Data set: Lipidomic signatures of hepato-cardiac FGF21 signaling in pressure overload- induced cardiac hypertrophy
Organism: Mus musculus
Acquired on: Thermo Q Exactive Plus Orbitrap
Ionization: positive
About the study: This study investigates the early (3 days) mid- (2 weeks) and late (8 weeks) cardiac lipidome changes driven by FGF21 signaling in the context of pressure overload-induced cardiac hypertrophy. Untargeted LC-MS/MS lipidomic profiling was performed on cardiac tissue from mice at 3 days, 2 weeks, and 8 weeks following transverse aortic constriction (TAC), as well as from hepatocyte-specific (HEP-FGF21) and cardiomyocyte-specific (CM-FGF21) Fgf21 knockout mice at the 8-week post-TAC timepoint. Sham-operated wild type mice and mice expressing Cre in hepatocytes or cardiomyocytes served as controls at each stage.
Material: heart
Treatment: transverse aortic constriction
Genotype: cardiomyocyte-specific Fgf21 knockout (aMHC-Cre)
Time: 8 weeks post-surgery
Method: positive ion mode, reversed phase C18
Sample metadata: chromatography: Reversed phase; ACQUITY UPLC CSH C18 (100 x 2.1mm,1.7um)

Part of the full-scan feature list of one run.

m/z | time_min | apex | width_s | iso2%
158.1371 | 18.45 | 7.0e5 | 9 | -
240.2152 | 18.51 | 1.1e6 | 356 | -
529.4150 | 18.51 | 7.8e5 | 23 | -
661.4939 | 18.54 | 1.1e6 | 358 | -
284.2123 | 18.54 | 8.3e5 | 23 | -
272.1759 | 18.54 | 6.7e5 | 27 | -
188.1648 | 18.57 | 8.0e5 | 78 | -
183.1574 | 18.57 | 8.0e5 | 37 | -
259.1655 | 18.57 | 7.5e5 | 35 | -
173.1077 | 18.60 | 8.1e5 | 176 | -
270.1814 | 18.60 | 7.5e5 | 18 | -
924.6483 | 18.60 | 7.4e5 | 46 | -
284.2526 | 18.63 | 9.6e5 | 146 | -
573.4412 | 18.63 | 9.3e5 | 267 | -
208.1699 | 18.63 | 9.0e5 | 222 | -
214.1189 | 18.63 | 8.4e5 | 37 | -
396.3324 | 18.63 | 8.3e5 | 96 | -
307.2323 | 18.63 | 6.6e5 | 19 | -
238.1075 | 18.66 | 1.0e6 | 357 | -
170.1372 | 18.66 | 9.2e5 | 192 | -
283.2017 | 18.66 | 9.0e5 | 356 | -
154.1422 | 18.66 | 8.9e5 | 176 | -
348.2952 | 18.66 | 8.5e5 | 46 | -
152.1437 | 18.66 | 7.8e5 | 16 | -
238.1439 | 18.69 | 8.5e5 | 498 | -
178.0866 | 18.69 | 8.5e5 | 16 | -
529.3680 | 18.69 | 7.6e5 | 37 | -
185.1732 | 18.72 | 1.0e6 | 366 | -
233.1288 | 18.72 | 8.4e5 | 115 | -
291.2373 | 18.72 | 7.8e5 | 12 | -
189.1026 | 18.72 | 7.6e5 | 18 | -
202.1077 | 18.72 | 7.6e5 | 55 | -
482.4059 | 18.72 | 6.9e5 | 9 | -
198.1128 | 18.72 | 6.7e5 | 35 | -
251.1392 | 18.75 | 1.1e6 | 321 | -
338.3418 | 18.75 | 9.0e5 | 53 | -
170.1654 | 18.78 | 1.0e6 | 355 | -
284.1970 | 18.78 | 8.9e5 | 160 | -
749.5465 | 18.81 | 9.5e5 | 12 | -
263.1392 | 18.81 | 7.0e5 | 25 | -
151.1121 | 18.81 | 6.7e5 | 9 | -
269.1497 | 18.84 | 7.3e5 | 21 | -
705.5202 | 18.87 | 1.0e6 | 355 | -
203.1183 | 18.87 | 1.0e6 | 355 | -
317.2451 | 18.87 | 1.0e6 | 178 | -
183.1213 | 18.87 | 9.7e5 | 357 | -
252.1789 | 18.87 | 8.4e5 | 179 | -
294.1813 | 18.89 | 1.1e6 | 377 | -
307.2017 | 18.89 | 1.1e6 | 329 | -
293.1860 | 18.89 | 1.0e6 | 353 | -
193.0974 | 18.89 | 8.6e5 | 178 | -
285.2175 | 18.89 | 7.6e5 | 41 | -
257.1497 | 18.92 | 1.1e6 | 100 | -
276.1708 | 18.95 | 1.1e6 | 336 | -
310.2125 | 18.98 | 1.2e6 | 24 | -
293.1973 | 18.98 | 1.1e6 | 267 | -
208.1528 | 18.98 | 1.1e6 | 321 | -
319.2130 | 18.98 | 1.0e6 | 12 | -
323.2442 | 19.01 | 9.3e5 | 19 | -
245.1762 | 19.04 | 1.1e6 | 17 | -
210.1716 | 19.06 | 8.4e5 | 16 | -
290.1864 | 19.21 | 6.3e5 | 13 | -
218.1543 | 19.33 | 4.6e5 | 13 | -
297.2287 | 19.65 | 3.6e5 | 15 | -
216.1346 | 19.83 | 3.3e5 | 13 | -
